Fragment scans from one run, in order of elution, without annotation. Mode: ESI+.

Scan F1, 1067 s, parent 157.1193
139.1124|100; 157.1224|72; 98.9759|22; 97.1004|12; 83.0846|11; 95.0864|10; 121.0980|10; 69.0711|8; 93.0713|8; 81.0690|7; 67.0585|5; 111.1171|5; 57.0743|4; 115.9623|4; 55.0564|3; 121.1177|3

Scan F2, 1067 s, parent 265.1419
217.1389|100; 219.1558|91; 247.1337|49; 245.1731|24; 247.1880|21; 149.0588|14; 265.1447|7; 237.1708|6; 149.0818|5; 149.0241|4; 91.0553|3; 215.1298|3; 119.0854|2; 121.0264|2

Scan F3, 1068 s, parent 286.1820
217.1415|100; 226.0544|34; 268.2577|25; 286.1790|25; 240.1340|19; 91.0563|15; 240.1958|15; 230.1050|15; 268.2714|12; 226.0681|11; 139.0794|9; 244.9084|8; 212.8528|7; 185.0929|7; 184.8703|7; 86.0936|5; 267.9003|4; 75.0288|3

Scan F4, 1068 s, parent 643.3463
643.3422|100; 216.1234|84; 429.2248|80; 123.1168|11; 242.1376|10; 382.2178|9; 159.0638|6; 455.2676|6; 596.3474|5; 298.2105|5; 260.1170|4; 408.2665|4; 382.2377|3; 389.1794|3; 389.1989|3; 332.2880|2; 474.2218|2; 176.0960|2

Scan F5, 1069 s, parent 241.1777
241.1761|100; 223.1718|22; 195.1716|15; 177.1582|10; 127.1111|9; 195.1870|9; 153.1199|5; 199.1682|5; 187.1577|3; 57.0726|3; 223.0595|3; 194.9911|3; 109.1013|2; 153.0195|1; 135.1180|1

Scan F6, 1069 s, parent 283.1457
199.0564|100; 201.0685|35; 265.1823|31; 267.0193|27; 119.0524|19; 265.2454|16; 265.1621|14; 241.8866|12; 147.1174|11; 105.0370|11; 265.1053|11; 265.2155|11; 156.0461|10; 114.9614|8; 236.9742|8; 177.0892|7; 247.1668|6; 237.1882|6

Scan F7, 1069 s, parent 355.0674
267.0015|100; 309.1598|26; 281.0530|22; 337.1950|13; 73.0496|13; 285.0134|12; 339.0410|10; 268.9810|9; 239.1647|6; 337.2495|5; 210.0877|3; 209.0495|3; 295.1227|3; 265.9577|2; 250.9611|2

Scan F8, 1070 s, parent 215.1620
127.1121|100; 155.1470|48; 215.1631|29; 137.1348|29; 109.1003|27; 157.0151|25; 179.1376|24; 71.0514|22; 158.0246|16; 127.0174|14; 142.0079|13; 197.1512|13; 95.0820|12; 159.0334|10; 81.0701|10; 169.0924|9; 127.0047|8; 69.0749|6

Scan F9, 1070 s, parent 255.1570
199.0978|100; 181.0852|37; 237.1116|14; 237.0654|10; 237.1601|9; 195.1324|9; 237.1456|8; 209.1267|8; 143.0351|7; 237.2247|6; 237.1816|5; 209.1527|4; 191.1416|4; 214.0345|4; 57.0712|3; 167.1095|3; 139.1083|3; 125.1275|2

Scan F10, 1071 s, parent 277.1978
217.1402|100; 219.1603|52; 117.0729|29; 235.1752|7; 187.1001|7; 175.1500|6; 75.0270|6; 93.0359|5; 161.0911|5; 259.2137|3; 249.0813|3; 237.1804|3; 231.1639|3; 91.0537|3; 159.1091|3; 127.0969|2; 221.1481|2; 189.1077|2

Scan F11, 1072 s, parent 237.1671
219.1550|100; 217.1416|68; 219.0674|5; 221.0867|5; 195.9146|3; 219.2059|3; 165.9012|3; 135.0610|3; 91.0565|2; 149.0726|2

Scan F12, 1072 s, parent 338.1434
279.0879|100; 218.0815|90; 60.0561|82; 320.1871|78; 233.1355|62; 281.0476|58; 281.0596|56; 278.1082|51; 297.0874|48; 320.2293|47; 289.0944|35; 245.8970|18; 185.0111|18; 196.0645|16; 292.1165|15; 292.2310|10; 279.1108|10; 292.0899|5

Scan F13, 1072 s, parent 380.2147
102.1269|100; 279.0934|16; 253.9854|7; 281.0276|5; 279.1062|5; 145.0967|5

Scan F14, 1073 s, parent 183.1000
141.9580|100; 165.0896|58; 155.0462|45; 127.0160|39; 137.9637|34; 105.0328|29; 97.9680|22; 98.9839|15; 141.9316|13; 138.9743|8; 80.9956|7; 165.1689|7; 109.0227|4; 174.0774|3; 109.1048|3; 123.1155|3; 165.1350|3; 71.0865|3

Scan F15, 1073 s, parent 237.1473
219.1544|100; 217.1418|91; 237.1472|37; 221.0844|6; 219.2153|3; 181.1181|3; 187.1044|2; 91.0549|2

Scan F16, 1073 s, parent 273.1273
273.1302|100; 255.0714|5; 214.0862|4; 143.9530|3; 227.0999|1

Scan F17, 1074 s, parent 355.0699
355.0749|100; 266.9999|30; 281.0534|11; 337.1918|8; 73.0475|5; 283.1340|4; 309.1585|4; 309.1775|3; 268.9761|2; 285.0034|2; 297.0995|2; 221.0713|2; 337.2211|1; 281.0683|1; 268.9932|1; 304.2719|1; 73.0564|1

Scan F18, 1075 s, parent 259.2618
189.1271|100; 185.1202|19; 59.0511|16; 181.1571|14; 175.1078|14; 129.0550|13; 241.1621|10; 241.1155|9; 218.0086|9; 111.0456|8; 188.0152|8; 171.1378|7; 203.1419|7; 139.0342|6; 163.1436|6; 218.0257|6; 142.9974|6; 177.1745|5

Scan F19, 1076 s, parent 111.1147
111.1171|100; 69.0710|59; 55.0570|6; 69.9969|3

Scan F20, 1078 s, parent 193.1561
193.1579|100; 175.1499|21; 151.9504|12; 133.1061|9; 175.0958|6; 135.1171|4; 121.0664|4; 147.1210|3; 147.9751|3; 107.9594|3; 133.0983|3; 137.0931|2; 157.0944|1; 146.9745|1; 123.1126|1; 109.0600|1; 107.0902|1; 93.0717|1

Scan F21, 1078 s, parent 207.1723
207.1744|100; 189.1611|18; 133.0648|6; 149.0459|5; 147.1153|4; 161.0993|4; 151.1088|4; 133.0977|4; 111.1161|3; 149.1302|3; 123.1140|3; 195.0688|3; 135.1240|2; 85.0677|2; 119.0868|2; 149.0268|2; 105.0689|2; 137.0956|2

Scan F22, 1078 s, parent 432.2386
387.1755|100; 105.0704|90; 121.0632|53; 267.1273|27; 432.2394|19; 79.0572|16; 147.0592|11; 129.0519|5

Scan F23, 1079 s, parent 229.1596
229.1618|100; 211.1690|15; 211.1350|7; 155.1073|4; 187.9918|4; 135.0475|4; 183.1323|3; 185.0995|3; 141.0893|3; 187.9790|2; 151.0371|2; 141.1280|2; 137.0204|2; 165.1670|2; 201.1792|2; 183.0996|2; 111.0439|1; 95.0863|1

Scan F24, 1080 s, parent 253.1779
235.1466|100; 197.1186|38; 141.0559|12; 217.1562|11; 233.1382|10; 175.1446|9; 207.1708|8; 193.1670|7; 235.0772|7; 193.1522|6; 159.1140|6; 133.0987|5; 189.1615|5; 177.1345|5; 193.1178|5; 179.1133|5; 225.0994|5; 157.1011|5

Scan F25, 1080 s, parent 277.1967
235.1701|100; 217.1414|49; 219.1603|19; 117.0719|18; 183.1175|10; 159.0796|9; 219.0437|9; 259.1981|5; 203.1067|4; 159.1167|4; 177.0905|4; 235.8588|3; 161.1004|3; 201.1265|3; 221.1227|3; 131.0863|3; 259.0669|2; 233.1463|2

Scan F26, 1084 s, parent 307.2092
217.1395|100; 219.1565|85; 307.2094|58; 265.1972|42; 247.1886|17; 245.1763|11; 237.1755|8; 265.2177|8; 215.1287|5; 289.1930|5; 135.0622|4; 91.0524|4; 73.0591|4; 221.1529|4; 219.0576|4; 231.1529|3; 59.0522|3; 291.1794|3

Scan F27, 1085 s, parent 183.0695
165.0540|100; 141.9598|35; 137.0602|30; 123.0431|23; 155.0449|22; 97.9682|12; 98.9835|12; 127.0143|11; 137.9653|11; 105.0329|11; 141.9371|9; 147.1182|8; 138.9714|5; 155.0703|3; 127.0311|3; 109.1009|2

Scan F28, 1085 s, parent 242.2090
242.2120|100; 189.1675|46; 207.1754|42; 225.1865|29; 95.0841|16; 71.0872|15; 109.0984|15; 165.8994|14; 57.0728|12; 97.1032|8; 165.1619|8; 123.1172|8; 143.0059|7; 125.0963|7; 113.1337|6; 85.1032|6; 163.1433|6; 161.1297|6

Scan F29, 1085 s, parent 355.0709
355.0704|100; 267.0038|30; 281.0458|12; 73.0477|3; 275.2672|3; 339.0391|3; 297.0754|2; 268.9714|2; 275.2772|2; 337.1778|2; 297.1897|2; 285.0014|2; 337.2024|1; 183.0846|1; 285.0119|1; 299.1692|1; 297.0912|1; 268.9910|1

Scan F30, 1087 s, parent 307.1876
217.1431|100; 219.1572|85; 265.1997|59; 247.1874|25; 245.1769|22; 289.1797|13; 271.1721|8; 237.1694|7; 203.1192|6; 91.0550|4; 233.0257|4; 149.0782|3; 233.0047|3; 191.1126|3; 220.1757|3; 231.1591|3; 135.0718|3; 135.0557|3

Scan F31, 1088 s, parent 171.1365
171.1398|100; 153.1301|24; 125.1316|18; 69.0713|13; 135.1140|8; 138.9800|8; 83.0888|7; 97.0995|6; 153.0877|6; 125.0960|5; 111.0797|3; 153.1509|3; 95.0869|2; 107.0840|2; 135.0856|2; 113.0989|2; 97.0673|2; 155.0872|2

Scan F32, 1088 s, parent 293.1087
293.1100|100; 275.2015|22; 203.1393|5; 185.1349|3; 247.2060|3; 257.1887|2; 237.1126|2; 275.1600|2; 145.1024|2; 221.1500|2; 175.1101|2; 163.1140|2; 219.1788|2; 147.1147|1; 235.1668|1; 239.1735|1; 131.0758|1; 209.1510|1

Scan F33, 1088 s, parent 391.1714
149.0220|100; 184.0953|72; 137.0988|47; 391.1747|45; 167.0332|40; 149.0927|27; 294.0031|23; 283.0370|20; 279.1709|20; 97.0264|19; 128.0293|18; 373.2092|18; 165.0976|16; 350.0997|15; 213.0684|15; 119.0833|15; 357.0824|13; 225.0615|13

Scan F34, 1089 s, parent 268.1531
233.1368|100; 136.0621|56; 177.0548|29; 250.1849|24; 222.1754|15; 251.9801|13; 223.1006|13; 251.1582|11; 227.0403|10; 227.1088|8; 220.1423|7; 219.1302|7; 204.1813|7; 75.0264|7; 57.0713|5; 195.0965|5; 195.1201|5; 226.9575|4

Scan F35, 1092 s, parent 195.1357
149.0216|100; 195.1377|87; 177.1636|64; 135.1189|24; 149.1326|20; 149.0612|19; 167.1420|19; 153.0507|18; 163.0715|16; 177.0845|16; 153.0947|13; 139.0432|13; 163.0368|12; 109.1025|11; 167.0699|10; 177.0663|10; 139.0746|10; 95.0879|9

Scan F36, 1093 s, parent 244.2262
153.1287|100; 191.1782|99; 135.1160|86; 226.1782|38; 209.1925|36; 95.0853|33; 151.1516|23; 109.0997|21; 208.2110|21; 121.0986|15; 149.1344|14; 233.0132|12; 97.1000|10; 83.0896|8; 97.0642|8; 197.9065|6; 198.0866|6; 137.0985|5

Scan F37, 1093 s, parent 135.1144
89.0606|100; 61.0303|29; 135.1164|25; 107.0855|4

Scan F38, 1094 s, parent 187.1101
187.1112|100; 141.9575|43; 145.9545|29; 128.9525|23; 105.0332|16; 98.9767|11; 140.9849|10; 155.1095|8; 141.9817|6; 142.9928|6; 169.0978|5; 159.1143|5; 171.9656|5; 158.9679|3; 112.9545|3; 89.0601|3; 130.9413|3; 100.9510|3

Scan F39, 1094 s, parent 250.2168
250.2134|100; 208.2070|41; 191.1804|26; 135.1168|14; 153.1283|13; 209.1927|12; 180.0569|10; 194.1579|8; 174.0016|7; 204.0464|6; 149.1286|5; 204.0086|5; 158.0017|4; 232.1360|4; 166.1229|4; 182.0657|4; 145.9622|3; 208.0800|3

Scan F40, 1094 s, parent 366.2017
207.1131|100; 278.0935|36; 235.1089|34; 366.2061|17; 139.0500|11; 308.1143|10; 289.0945|9; 325.1805|8; 307.0447|6; 276.0827|6; 235.0325|5; 264.0768|5; 306.0780|5; 278.1141|4; 307.0991|4; 236.0491|4; 348.1867|3; 308.1372|3

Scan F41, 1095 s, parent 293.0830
293.0838|100; 275.2016|56; 156.9942|19; 251.0393|19; 257.1908|8; 247.2066|5; 235.1500|4; 239.1860|4; 163.1105|3; 161.1339|3; 221.1534|3; 185.1319|3; 191.1439|3; 151.1148|3; 199.0467|3; 223.1257|2; 133.1023|2; 219.1774|2

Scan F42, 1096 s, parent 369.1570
369.1567|100; 281.0432|50; 323.1844|44; 311.1638|35; 351.2004|33; 351.1803|31; 147.0702|24; 241.0654|21; 199.0326|19; 237.0434|17; 185.0133|17; 239.1567|14; 170.9979|13; 210.0975|13; 237.0879|10; 225.0529|10; 156.9768|8; 351.1462|8

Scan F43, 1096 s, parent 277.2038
217.1378|100; 219.1585|61; 117.0707|18; 235.1656|17; 259.2104|16; 259.2274|6; 95.0859|6; 75.0257|6; 199.1055|5; 121.1040|5; 147.1116|5; 213.1751|4; 149.0776|3; 109.1056|3; 241.1954|3; 149.1397|3; 91.0514|3; 193.0895|3

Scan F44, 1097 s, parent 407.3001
157.1238|100; 99.0801|75; 57.0364|66; 101.0953|38; 115.0764|26; 215.1685|21; 59.0504|18; 361.1484|18; 117.0892|9; 215.1913|9; 371.1483|9; 173.1380|8; 250.0543|7; 366.1381|6; 117.0988|5; 221.1576|5; 69.0686|4; 81.0700|3

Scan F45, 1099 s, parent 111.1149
69.0718|100; 55.0575|34

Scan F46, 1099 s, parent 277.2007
217.1398|100; 219.1568|68; 117.0715|21; 259.0873|12; 235.1633|10; 121.0997|9; 163.1094|7; 259.2149|7; 93.0388|6; 177.1053|5; 149.0788|4; 147.1134|4; 91.0526|4; 75.0263|4; 221.1500|4; 93.0708|3; 135.1145|3; 149.1288|2

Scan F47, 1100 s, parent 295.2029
277.2145|100; 249.1958|45; 295.2017|36; 136.1138|27; 254.0700|13; 149.1377|10; 135.1141|10; 259.2171|7; 259.1983|7; 241.1947|6; 231.2085|6; 125.0936|6; 207.0307|6; 189.1272|5; 185.1184|5; 81.0685|5; 131.0855|5; 221.1553|5

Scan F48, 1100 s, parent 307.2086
219.1582|100; 217.1403|89; 307.2072|72; 265.2004|58; 247.1858|44; 245.1662|14; 289.2150|12; 247.2041|6; 237.1720|5; 219.0527|5; 161.0920|4; 149.0750|4; 289.1694|4; 289.1838|4; 117.0683|4; 220.1911|4; 292.1002|2

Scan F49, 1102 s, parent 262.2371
221.1546|100; 219.1397|95; 175.0292|30; 158.9821|29; 218.1380|21; 221.0378|17; 157.9891|14; 135.0759|13; 189.0921|12; 217.1618|8; 189.0698|8; 184.1724|8; 128.1002|3; 57.0770|2

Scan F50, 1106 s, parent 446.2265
342.0215|100; 341.0200|29; 430.0905|21; 325.9911|7; 147.0641|6; 60.0573|3; 324.9879|3; 148.0661|3; 73.0487|3

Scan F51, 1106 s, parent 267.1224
121.0652|100; 147.0651|36; 221.1625|29; 249.1759|16; 129.0542|16; 249.1299|14; 91.0398|12; 249.1866|11; 105.0666|11; 69.0327|9; 93.0679|8; 83.0481|7; 161.0948|7; 57.0365|6; 221.1496|6; 217.1359|6; 137.0955|3

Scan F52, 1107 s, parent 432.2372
387.1857|100; 105.0696|82; 121.0656|39; 267.1253|29; 147.0649|9; 263.0819|6; 69.0361|5; 129.0546|4; 317.1888|4; 133.0614|3; 369.1759|3; 79.0539|3; 289.1984|3

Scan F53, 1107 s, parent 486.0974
247.0065|100; 234.0010|67; 260.0157|61; 169.9661|47; 320.0422|41; 245.9925|35; 440.1100|31; 199.9762|31; 290.0247|30; 189.9554|26; 143.9504|20; 262.0245|20; 366.0333|18; 234.0178|17; 219.0104|17; 248.0135|16; 264.0088|16; 245.9767|16

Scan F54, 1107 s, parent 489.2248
105.0695|100; 443.1096|52; 249.1157|33; 119.0500|21; 441.0950|19; 273.1244|19; 441.0729|17; 221.0002|17; 369.0512|16; 263.0218|14; 239.1596|10; 194.9958|7; 369.1826|6; 229.0903|6; 69.0367|5; 247.0990|5; 369.1542|5; 102.1229|5

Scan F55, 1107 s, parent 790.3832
387.1840|100; 105.0706|57; 267.1213|47; 121.0643|23; 147.0620|12; 369.1759|8; 129.0507|7; 119.0466|6; 147.0728|5; 281.0981|5; 387.2187|3; 111.0486|2

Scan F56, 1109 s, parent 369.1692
105.0713|100; 323.1754|93; 333.1854|39; 351.1923|36; 210.0928|35; 295.1876|19; 249.1183|11; 147.0639|11; 351.1677|11; 182.1008|10; 185.1084|9; 281.0344|8; 238.1049|7; 351.0620|7; 315.2357|7; 309.1481|7; 119.0491|6; 353.0540|5

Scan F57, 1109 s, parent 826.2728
260.0121|100; 440.0940|64; 410.0804|56; 233.9966|54; 380.0574|47; 442.1085|46; 290.0238|44; 338.0518|40; 248.0111|38; 320.0385|38; 441.1110|37; 247.0055|36; 406.0673|25; 322.0596|24; 264.0128|23; 544.1586|21; 274.0258|18; 235.0032|17

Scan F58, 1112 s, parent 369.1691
105.0706|100; 369.1685|79; 351.1827|20; 249.1104|15; 323.1782|11; 333.1788|8; 121.0631|7; 185.0983|7; 159.0889|6; 129.0538|6; 333.1640|6; 157.0994|6; 119.0451|5; 281.0557|4; 69.0348|4; 111.0427|4; 95.0512|4; 295.1867|4

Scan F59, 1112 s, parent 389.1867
105.0703|100; 106.0734|60; 107.0766|14; 389.1873|13; 121.0633|12; 223.0635|7; 122.0671|7; 281.0521|5; 207.0329|4; 119.0505|3; 356.0776|2; 149.0429|2

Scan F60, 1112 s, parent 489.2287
105.0700|100; 249.1115|24; 119.0481|15; 489.2304|11; 369.1732|7; 443.1006|5; 441.0852|5; 383.1528|4; 121.0630|2; 293.1030|2; 229.0837|2; 129.0546|2; 185.0979|2; 111.0449|2

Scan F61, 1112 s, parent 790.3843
387.1830|100; 105.0701|52; 267.1249|33; 121.0655|20; 147.0653|9; 281.1045|6; 129.0549|4; 369.1744|3

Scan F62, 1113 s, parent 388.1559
105.0707|100; 106.0740|54; 121.0658|10; 122.0684|6; 147.0653|3; 129.0560|2

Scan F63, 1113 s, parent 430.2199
342.0201|100; 387.1805|67; 341.0201|49; 105.0689|48; 267.1229|48; 121.0615|31; 119.0856|29; 147.0637|24; 370.1016|13; 208.0337|11; 342.0515|10; 69.0376|10; 412.2513|8; 133.0764|6; 216.1202|6; 387.2117|5; 355.0618|5; 149.0591|5

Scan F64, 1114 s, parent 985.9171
286.0977|100; 346.1282|97; 406.1554|43; 406.6685|35; 226.0715|28; 407.1563|14; 498.1707|10; 539.1396|9; 166.0400|8; 482.1217|6; 347.1506|6; 425.1158|5; 497.1465|5; 497.1827|5; 409.1607|5; 287.1039|5; 425.1396|4; 105.0718|4

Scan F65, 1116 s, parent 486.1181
247.0063|100; 233.9975|81; 169.9654|62; 260.0140|59; 245.9835|52; 320.0358|28; 189.9566|26; 290.0263|25; 366.0486|24; 440.0982|23; 264.0112|19; 143.9506|17; 199.9798|16; 248.0148|15; 173.9597|14; 215.9735|14; 262.0270|13; 159.9469|11

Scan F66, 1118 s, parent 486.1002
247.0067|100; 233.9986|81; 169.9651|68; 245.9824|57; 260.0132|35; 189.9561|28; 320.0337|25; 290.0190|24; 199.9780|23; 248.0171|20; 440.0912|20; 262.0370|18; 143.9506|15; 264.0099|15; 366.0487|14; 410.0796|13; 215.9691|13; 440.1225|13

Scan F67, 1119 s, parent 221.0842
193.1587|100; 221.0849|73; 165.0910|60; 175.1482|36; 137.0960|22; 153.0908|21; 203.1438|16; 57.0720|13; 111.0800|12; 206.1628|11; 219.1416|10; 161.0953|10; 151.0747|10; 133.1010|8; 121.0651|8; 151.1116|6; 203.1791|5; 163.1116|4

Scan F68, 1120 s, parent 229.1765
175.1512|100; 151.0428|90; 155.1388|89; 211.1773|83; 211.1304|78; 187.9892|72; 141.1306|66; 95.0841|64; 129.0541|60; 173.1514|60; 135.0457|59; 193.1667|56; 201.1231|54; 211.1458|44; 123.1140|34; 171.1202|33; 141.9625|30; 171.1393|30

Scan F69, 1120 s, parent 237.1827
219.1564|100; 217.1406|91; 221.0848|3; 91.0552|3; 195.9228|2

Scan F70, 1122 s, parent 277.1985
217.1411|100; 219.1568|65; 117.0710|26; 93.0377|6; 235.1723|4; 91.0535|4; 177.1297|4; 259.1338|4; 219.1058|3; 149.0729|3; 75.0269|2; 59.0367|2

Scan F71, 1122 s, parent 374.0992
358.0682|100; 269.9956|34; 268.9979|24; 267.9995|12; 374.0983|7; 198.0316|7; 73.0461|5; 267.0066|5; 333.1503|4; 356.0746|4; 288.0044|3; 356.0521|3; 270.9684|3; 271.1022|2; 212.0500|2; 75.0436|2

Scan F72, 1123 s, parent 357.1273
316.3231|100; 198.0326|88; 325.2096|64; 341.0168|57; 268.9994|56; 273.0450|45; 270.0985|40; 283.0465|32; 214.0234|31; 229.0499|30; 73.0473|29; 316.1297|26; 283.1084|22; 198.1453|21; 268.9885|21; 202.9946|16; 260.0330|16; 229.0089|15

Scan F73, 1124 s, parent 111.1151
69.0717|100; 83.0873|5; 55.0570|5

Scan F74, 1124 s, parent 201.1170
111.1164|100; 142.9988|92; 173.0989|91; 127.0070|89; 159.9690|70; 185.0512|66; 155.0042|62; 141.9559|54; 137.9621|52; 182.9647|50; 141.0505|50; 69.0710|49; 172.0957|48; 159.9791|44; 112.1262|44; 129.0527|42; 160.0000|38; 71.0855|35

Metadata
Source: Aspergillus sydowii
MS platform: TripleTOF 5600
This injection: treatment: 5.13 M NaCl; method: TripleTOF 5600+ positive, Phenyl-Hexyl nanoLC; material: culture supernatant; strain: EXF-12860; time: 4 days
Dataset: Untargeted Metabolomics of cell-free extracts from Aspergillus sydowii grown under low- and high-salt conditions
